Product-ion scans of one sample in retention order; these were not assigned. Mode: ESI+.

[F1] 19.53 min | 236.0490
78.9964:25 106.9952:21 107.0096:13 116.9652:10 120.0280:12 125.0013:100 135.1159:11 145.0652:11 148.9934:20 152.9966:38 158.9716:26 162.9749:12 163.9751:12 166.0398:12 174.9702:11 175.0200:21 176.9840:47 177.0172:13 179.0127:10 193.0283:58 211.9440:11 223.9913:10

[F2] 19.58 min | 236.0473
98.9852:15 106.9416:16 106.9924:37 125.0035:100 134.9864:76 135.9839:15 136.9508:27 148.9901:76 152.9985:46 162.9710:19 166.9991:27 175.0097:35 175.0181:39 176.9826:32 177.0193:16 183.1698:16 193.0295:82 194.9949:21 195.1096:16 208.9549:18 229.9621:17 234.2135:16

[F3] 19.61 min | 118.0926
84.8688:29 86.0902:75 105.0409:36 113.9617:100

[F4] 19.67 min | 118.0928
88.0485:49 105.0378:100 105.8788:7 113.1167:6 114.0548:44

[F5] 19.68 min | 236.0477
102.9498:22 106.9912:41 107.0033:15 125.0026:100 133.0032:16 133.1179:14 133.9529:16 134.9825:15 135.9428:25 136.9693:16 152.9958:26 153.9724:15 159.9811:15 168.9143:16 175.0161:40 176.0105:18 176.9855:83 193.0307:53 195.0455:15 197.0152:15 210.9801:16 225.9406:16

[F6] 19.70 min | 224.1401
89.0482:8 90.0491:17 91.0561:100 92.0620:10 93.0670:33 94.0838:9 98.9837:10 113.9764:8 119.0490:17 121.0614:53 125.0933:9 153.0184:8 158.0123:9 160.9935:10 163.0355:11 165.0553:74 168.9462:9 170.0363:10 171.0198:9 181.9845:8 183.9932:11 224.1392:33

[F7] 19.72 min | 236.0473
87.9442:23 97.0091:26 105.0315:13 118.0854:13 125.0015:76 130.9771:14 134.9860:14 136.9585:14 152.9958:26 153.0108:13 153.9800:13 154.8989:16 163.9809:16 166.0201:13 175.0148:36 176.9819:100 177.0478:14 177.9880:14 181.0194:13 193.0279:37 193.0559:12 220.8748:17

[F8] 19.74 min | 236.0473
88.9789:13 105.0723:14 106.9899:22 117.9313:16 124.9980:47 132.9908:25 134.9754:14 134.9949:16 136.9460:13 137.9780:14 152.9969:37 158.9662:18 175.0184:100 175.0370:18 176.9797:57 179.1049:14 193.0277:39 193.0352:29 194.9920:20 207.0914:15 219.0487:17 221.0364:14

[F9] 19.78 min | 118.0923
115.9410:100

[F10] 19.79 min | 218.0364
90.9637:10 116.9603:11 118.9739:19 130.9809:13 131.9812:10 132.9951:73 135.9457:16 136.9472:30 142.9984:10 144.9767:10 146.9891:18 148.9920:32 154.9607:17 158.9734:21 161.9973:11 162.9671:24 165.0314:10 176.9835:100 177.0026:23 180.9762:20 194.9935:27 197.0183:16

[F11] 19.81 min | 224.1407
77.0341:10 77.0408:11 84.9534:22 88.9356:11 91.0526:55 91.0762:15 92.0547:11 93.0688:61 95.0455:13 121.0617:30 121.0694:32 130.9982:15 133.1020:11 146.9761:11 157.0017:16 165.0533:100 165.0682:33 166.0753:14 195.1075:16 196.9679:12 209.0434:10 220.9408:11

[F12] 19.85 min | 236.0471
90.9652:16 97.0061:17 106.9938:23 117.9574:19 121.0768:15 125.0025:100 132.9943:32 136.9442:14 147.0262:16 148.9856:27 152.9976:17 153.0089:14 158.9752:27 175.0197:43 176.9843:67 177.9798:26 179.9931:15 193.0197:16 195.0029:33 207.1068:16 211.9614:17 217.0241:14

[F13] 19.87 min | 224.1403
79.0545:16 91.0540:95 93.0694:92 96.0436:15 97.0118:32 115.9427:13 118.9788:12 119.0623:14 120.0524:30 121.0632:40 135.0430:13 136.9800:15 145.0154:14 149.0237:30 164.9626:10 165.0156:18 165.0555:100 166.0547:23 166.0773:12 179.1233:12 196.9722:11 197.0517:14

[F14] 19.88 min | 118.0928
72.0156:37 87.9810:40 88.9298:29 96.0391:100 104.0173:46

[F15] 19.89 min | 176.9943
81.0514:11 92.8968:21 104.0532:18 106.9902:100 112.9914:18 119.0289:10 122.9657:18 125.0009:24 134.0645:23 137.0381:36 149.0022:26 160.1458:8

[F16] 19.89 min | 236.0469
106.9938:20 115.0001:17 116.9801:18 121.0061:20 125.0014:80 125.0174:53 134.9862:45 135.9678:25 143.0130:18 158.0007:22 158.9769:36 159.9695:19 162.9690:21 163.0003:17 163.9888:17 176.9842:100 177.0580:18 179.0025:20 182.9792:27 193.0303:51 194.9920:18 200.0045:17

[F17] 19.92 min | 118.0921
91.0543:27 105.0425:13 118.0945:100

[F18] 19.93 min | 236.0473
90.9462:14 94.9000:31 97.0091:13 106.9914:92 125.0020:100 125.0203:40 132.9908:16 135.9410:15 147.0949:15 150.9876:14 153.9524:42 163.9613:17 165.0314:17 167.0137:14 175.0198:22 176.9823:53 191.0786:16 193.0282:50 194.0270:15 195.0150:24 197.0001:15 223.0643:16

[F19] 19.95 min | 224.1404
80.0553:8 89.0381:6 90.9477:5 91.0533:81 93.0698:29 94.0754:11 103.0554:19 116.9851:6 120.0515:6 121.0648:40 121.1223:5 140.0029:6 145.1131:7 149.0172:5 149.0302:5 149.0956:8 155.9676:6 165.0579:100 178.1188:8 209.0810:5 214.9857:6 222.1097:7

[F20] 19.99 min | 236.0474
90.9710:32 97.0085:60 106.9922:42 111.0439:24 125.0079:47 125.9509:26 135.9707:37 148.9901:47 150.9538:24 152.9970:75 154.9655:27 159.9676:49 162.0051:26 175.0180:100 176.9825:76 176.9950:84 177.9860:26 193.0354:50 193.0538:26 194.9955:29 195.0476:31 206.9328:24

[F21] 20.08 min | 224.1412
77.0381:9 90.0942:7 90.9447:9 91.0534:39 93.0694:41 94.0713:23 95.0515:11 96.0526:8 109.0974:7 111.9815:7 116.9835:9 121.0667:23 125.0043:7 161.9719:9 163.0492:7 165.0235:9 165.0522:100 165.0786:6 166.0571:26 169.0317:7 179.1274:8 201.0277:7

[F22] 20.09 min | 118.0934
78.9293:67 88.9312:70 104.8574:40 111.9847:60 112.9849:100

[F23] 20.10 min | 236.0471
106.9923:100 107.9730:19 116.9612:41 117.9607:19 125.0011:87 135.9517:23 144.9564:19 153.0374:22 160.0993:20 163.9790:21 164.9842:21 173.0034:19 174.9781:24 175.0229:63 176.9809:97 177.0042:30 177.9819:38 193.0312:81 193.9822:21 195.9965:27 203.0120:28 217.0016:20

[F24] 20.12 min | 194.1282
78.9973:35 91.0557:38 107.9508:44 120.0834:57 135.0456:100 135.1640:17 136.0535:36 138.0715:36 149.0134:30 150.9839:35 152.9711:44 158.9778:46 164.9842:51 169.9764:46 182.9771:24

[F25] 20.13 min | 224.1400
77.0368:9 91.0539:56 92.0562:8 93.0685:50 95.0485:7 99.0690:11 103.0531:11 108.9775:10 121.0649:44 121.0853:8 122.0642:10 132.9555:8 139.0319:10 149.0246:11 152.9957:8 164.9881:12 165.0559:100 165.0845:9 165.9924:9 181.9990:8 202.9270:9 202.9640:11
